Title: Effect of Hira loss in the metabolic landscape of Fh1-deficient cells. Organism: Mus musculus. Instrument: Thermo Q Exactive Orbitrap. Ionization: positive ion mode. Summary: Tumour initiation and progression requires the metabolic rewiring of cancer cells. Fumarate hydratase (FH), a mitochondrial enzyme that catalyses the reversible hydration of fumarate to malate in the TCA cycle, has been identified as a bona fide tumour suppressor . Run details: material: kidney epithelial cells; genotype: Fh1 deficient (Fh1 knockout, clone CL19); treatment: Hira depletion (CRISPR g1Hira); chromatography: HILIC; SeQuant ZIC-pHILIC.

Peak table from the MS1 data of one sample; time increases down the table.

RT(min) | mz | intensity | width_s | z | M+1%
17.00 | 122.945 | 1.0e6 | 10 | - | -
17.00 | 574.804 | 7.8e5 | 8 | - | -
17.00 | 512.804 | 7.0e5 | 8 | - | -
17.00 | 79.990 | 4.6e5 | 10 | - | -
17.00 | 330.864 | 4.1e5 | 9 | - | -
17.00 | 306.883 | 3.8e5 | 8 | - | -
17.00 | 390.866 | 3.7e5 | 9 | - | -
17.00 | 218.866 | 3.3e5 | 9 | - | -
17.00 | 368.819 | 3.1e5 | 8 | - | -
17.00 | 612.760 | 2.6e5 | 7 | - | -
17.00 | 414.846 | 2.5e5 | 9 | - | -
17.00 | 658.786 | 2.5e5 | 7 | - | -
17.00 | 444.795 | 2.3e5 | 6 | - | -
17.00 | 514.803 | 2.1e5 | 6 | - | -
17.00 | 430.820 | 2.0e5 | 6 | - | -
17.02 | 216.868 | 1.5e6 | 10 | - | -
17.02 | 243.980 | 1.5e6 | 19 | - | -
17.02 | 124.087 | 1.4e6 | 12 | - | -
17.02 | 96.928 | 1.1e6 | 9 | - | -
17.02 | 428.821 | 9.4e5 | 7 | - | -
17.02 | 344.839 | 9.3e5 | 8 | - | -
17.02 | 325.177 | 8.1e5 | 19 | - | -
17.02 | 284.837 | 7.9e5 | 8 | - | -
17.02 | 260.857 | 6.4e5 | 9 | - | -
17.02 | 364.963 | 6.0e5 | 16 | - | -
17.02 | 382.795 | 3.9e5 | 6 | - | -
17.02 | 98.983 | 3.1e5 | 7 | - | -
17.02 | 590.778 | 3.1e5 | 7 | - | -
17.02 | 338.805 | 3.0e5 | 8 | - | -
17.02 | 510.742 | 2.7e5 | 6 | - | -
17.02 | 404.778 | 2.6e5 | 7 | - | -
17.02 | 346.838 | 2.4e5 | 7 | - | -
17.02 | 444.770 | 2.2e5 | 7 | - | -
17.02 | 300.811 | 2.0e5 | 8 | - | -
17.04 | 178.873 | 9.3e5 | 10 | - | -
17.04 | 298.813 | 5.8e5 | 9 | - | -
17.04 | 138.919 | 2.4e5 | 10 | - | -
17.04 | 160.895 | 2.2e5 | 6 | - | -
17.06 | 180.904 | 4.7e5 | 12 | - | -
17.06 | 158.922 | 2.1e5 | 12 | - | -
17.08 | 245.978 | 2.4e5 | 17 | - | -
17.10 | 88.076 | 1.2e6 | 14 | - | -
17.10 | 421.173 | 1.1e6 | 32 | 1 | 23
17.10 | 90.091 | 1.0e6 | 14 | - | -
17.10 | 366.961 | 5.6e5 | 17 | - | -
17.10 | 368.958 | 2.4e5 | 15 | - | -
17.12 | 198.923 | 7.3e5 | 17 | - | -
17.14 | 288.006 | 3.5e5 | 16 | - | -
17.18 | 90.091 | 1.1e6 | 7 | - | -
17.20 | 232.040 | 6.2e5 | 23 | - | -
17.26 | 124.087 | 1.9e6 | 14 | - | -
17.26 | 139.050 | 2.5e5 | 13 | - | -
17.26 | 209.069 | 2.3e5 | 38 | - | -
17.36 | 124.087 | 2.1e6 | 12 | - | -
17.36 | 89.107 | 1.5e6 | 32 | - | -
17.36 | 102.128 | 1.5e6 | 65 | - | -
17.36 | 72.081 | 1.2e6 | 40 | - | -
17.36 | 118.086 | 1.0e6 | 57 | - | -
17.36 | 111.055 | 4.7e5 | 119 | - | -
17.36 | 92.071 | 3.8e5 | 121 | - | -
17.36 | 81.045 | 2.9e5 | 47 | - | -
17.36 | 99.055 | 2.7e5 | 8 | - | -
17.36 | 100.039 | 2.0e5 | 7 | - | -
17.36 | 82.053 | 1.9e5 | 33 | - | -
17.38 | 143.081 | 1.4e6 | 31 | 1 | 9
17.38 | 146.980 | 1.2e6 | 130 | - | -
17.38 | 111.117 | 9.3e5 | 174 | - | -
17.38 | 157.170 | 7.1e5 | 135 | - | -
17.38 | 158.165 | 4.6e5 | 104 | - | -
17.38 | 161.092 | 3.2e5 | 131 | - | -
17.38 | 156.138 | 2.7e5 | 60 | - | -
17.38 | 97.040 | 2.1e5 | 21 | - | -
17.38 | 130.159 | 2.0e5 | 44 | - | -
17.46 | 226.904 | 2.5e5 | 17 | - | -
17.50 | 136.112 | 2.2e6 | 80 | - | -
17.50 | 74.097 | 1.8e6 | 63 | - | -
17.50 | 125.071 | 1.4e6 | 165 | 1 | 8
17.50 | 114.091 | 1.3e6 | 59 | 1 | 12
17.50 | 231.133 | 3.8e5 | 160 | - | -
17.50 | 212.078 | 3.5e5 | 36 | - | -
17.50 | 126.103 | 3.1e5 | 52 | - | -
17.50 | 141.113 | 2.5e5 | 95 | - | -
17.50 | 130.050 | 2.3e5 | 27 | - | -
17.53 | 136.062 | 3.6e5 | 116 | - | -
17.55 | 257.149 | 9.4e5 | 136 | - | -
17.55 | 461.138 | 8.6e5 | 70 | - | -
17.55 | 236.081 | 2.5e5 | 38 | - | -
17.55 | 709.933 | 2.2e5 | 7 | - | -
17.57 | 83.060 | 2.2e6 | 6 | - | -
17.57 | 184.073 | 1.6e6 | 169 | - | -
17.57 | 126.055 | 8.3e5 | 44 | - | -
17.57 | 212.082 | 5.9e5 | 45 | - | -
17.57 | 175.119 | 4.2e5 | 98 | - | -
17.57 | 254.994 | 2.0e5 | 27 | - | -
17.57 | 212.131 | 2.0e5 | 9 | - | -
17.59 | 147.076 | 3.3e5 | 82 | - | -
17.59 | 213.123 | 3.3e5 | 124 | - | -
17.59 | 91.054 | 2.3e5 | 19 | - | -
17.59 | 212.115 | 2.3e5 | 9 | - | -
17.59 | 172.133 | 1.9e5 | 12 | - | -
17.61 | 129.139 | 6.7e5 | 100 | - | -
17.61 | 360.047 | 3.5e5 | 57 | - | -
17.61 | 462.145 | 3.0e5 | 169 | - | -
17.65 | 124.087 | 1.9e6 | 24 | - | -
17.65 | 212.084 | 1.5e6 | 38 | - | -
17.65 | 212.075 | 2.5e5 | 26 | - | -
17.65 | 231.124 | 2.0e5 | 31 | - | -
17.67 | 213.094 | 9.2e5 | 25 | - | -
17.67 | 109.076 | 3.7e5 | 178 | - | -
17.67 | 100.039 | 2.0e5 | 15 | - | -
17.73 | 247.166 | 3.9e5 | 169 | - | -
17.73 | 207.124 | 3.0e5 | 150 | - | -
17.73 | 277.199 | 2.2e5 | 45 | - | -
17.75 | 83.060 | 2.1e6 | 20 | - | -
17.75 | 236.073 | 1.3e6 | 158 | - | -
17.75 | 212.112 | 4.2e5 | 67 | - | -
17.75 | 178.122 | 3.2e5 | 120 | - | -
17.75 | 112.076 | 2.1e5 | 24 | - | -
17.81 | 388.253 | 2.8e5 | 66 | - | -
17.81 | 340.122 | 2.7e5 | 27 | - | -
17.83 | 275.103 | 7.6e5 | 166 | - | -
17.83 | 98.983 | 6.1e5 | 63 | - | -
17.83 | 286.201 | 2.7e5 | 158 | - | -
17.85 | 140.011 | 2.8e5 | 163 | - | -
17.87 | 657.254 | 3.9e5 | 41 | - | -
17.87 | 300.194 | 3.5e5 | 57 | - | -
17.87 | 275.258 | 2.4e5 | 57 | - | -
17.91 | 339.620 | 9.0e5 | 50 | - | -
17.91 | 151.087 | 2.2e5 | 27 | - | -
17.91 | 167.101 | 2.1e5 | 6 | - | -
17.93 | 88.076 | 1.7e6 | 11 | - | -
17.99 | 83.060 | 2.0e6 | 17 | - | -
17.99 | 445.666 | 3.2e5 | 37 | - | -
18.01 | 212.103 | 1.7e6 | 47 | - | -
18.01 | 216.066 | 5.0e5 | 164 | - | -
18.01 | 658.248 | 2.4e5 | 39 | - | -
18.07 | 212.129 | 2.0e5 | 9 | - | -
18.11 | 656.251 | 1.5e6 | 37 | - | -
18.11 | 406.189 | 7.0e5 | 60 | - | -
18.11 | 414.259 | 2.5e5 | 18 | - | -
18.13 | 550.708 | 2.8e5 | 35 | - | -
18.13 | 261.159 | 2.1e5 | 9 | - | -
18.17 | 234.133 | 2.3e5 | 39 | - | -
18.17 | 222.170 | 2.2e5 | 50 | - | -
18.19 | 139.050 | 3.5e5 | 132 | - | -
18.19 | 406.202 | 2.4e5 | 31 | - | -
18.21 | 212.115 | 2.6e5 | 60 | - | -
18.21 | 127.086 | 2.5e5 | 139 | - | -
18.24 | 122.081 | 3.0e5 | 65 | - | -
18.24 | 406.690 | 2.7e5 | 26 | - | -
18.26 | 124.087 | 2.0e6 | 17 | - | -
18.26 | 74.097 | 1.8e6 | 57 | - | -
18.26 | 102.128 | 1.5e6 | 45 | - | -
18.26 | 114.091 | 1.3e6 | 67 | - | -
18.26 | 113.071 | 1.0e6 | 147 | - | -
18.26 | 88.112 | 7.2e5 | 149 | - | -
18.26 | 129.066 | 4.2e5 | 160 | - | -
18.26 | 102.055 | 3.0e5 | 12 | - | -
18.26 | 97.040 | 2.1e5 | 25 | - | -
18.26 | 336.180 | 2.0e5 | 18 | - | -
18.26 | 110.060 | 2.0e5 | 18 | - | -
18.28 | 212.075 | 2.8e5 | 31 | - | -
18.36 | 136.112 | 2.2e6 | 54 | 1 | 12
18.36 | 166.097 | 2.0e6 | 155 | - | -
18.36 | 90.091 | 1.8e6 | 8 | - | -
18.36 | 143.081 | 1.8e6 | 123 | - | -
18.36 | 126.055 | 9.9e5 | 46 | - | -
18.36 | 253.133 | 8.1e5 | 21 | - | -
18.36 | 300.645 | 6.9e5 | 5 | - | -
18.36 | 291.640 | 6.5e5 | 5 | - | -
18.36 | 135.101 | 4.4e5 | 264 | - | -
18.36 | 139.018 | 3.6e5 | 72 | - | -
18.36 | 125.107 | 3.3e5 | 84 | - | -
18.36 | 165.113 | 3.1e5 | 145 | - | -
18.36 | 130.086 | 3.0e5 | 123 | - | -
18.36 | 221.138 | 2.9e5 | 13 | - | -
18.36 | 156.077 | 2.9e5 | 53 | - | -
18.36 | 149.117 | 2.9e5 | 53 | - | -
18.36 | 183.078 | 2.8e5 | 92 | - | -
18.36 | 169.097 | 2.8e5 | 93 | - | -
18.36 | 168.113 | 2.7e5 | 88 | - | -
18.36 | 139.015 | 2.7e5 | 13 | - | -
18.36 | 142.097 | 2.6e5 | 19 | - | -
18.36 | 100.039 | 2.4e5 | 15 | - | -
18.36 | 193.133 | 2.4e5 | 70 | - | -
18.36 | 84.044 | 2.2e5 | 12 | - | -
18.36 | 155.081 | 2.2e5 | 15 | - | -
18.36 | 180.086 | 2.2e5 | 46 | - | -
18.36 | 167.081 | 2.1e5 | 15 | - | -
18.36 | 227.139 | 2.1e5 | 14 | - | -
18.36 | 173.092 | 2.1e5 | 18 | - | -
18.36 | 156.102 | 2.0e5 | 13 | - | -
18.36 | 158.096 | 2.0e5 | 38 | - | -
18.38 | 388.053 | 2.3e5 | 15 | - | -
18.38 | 386.056 | 2.1e5 | 19 | - | -
18.38 | 272.140 | 2.0e5 | 21 | - | -
18.42 | 273.139 | 8.6e5 | 22 | - | -
18.42 | 617.947 | 1.9e5 | 27 | - | -
18.44 | 482.231 | 8.6e5 | 27 | - | -
18.54 | 476.306 | 2.1e5 | 33 | - | -
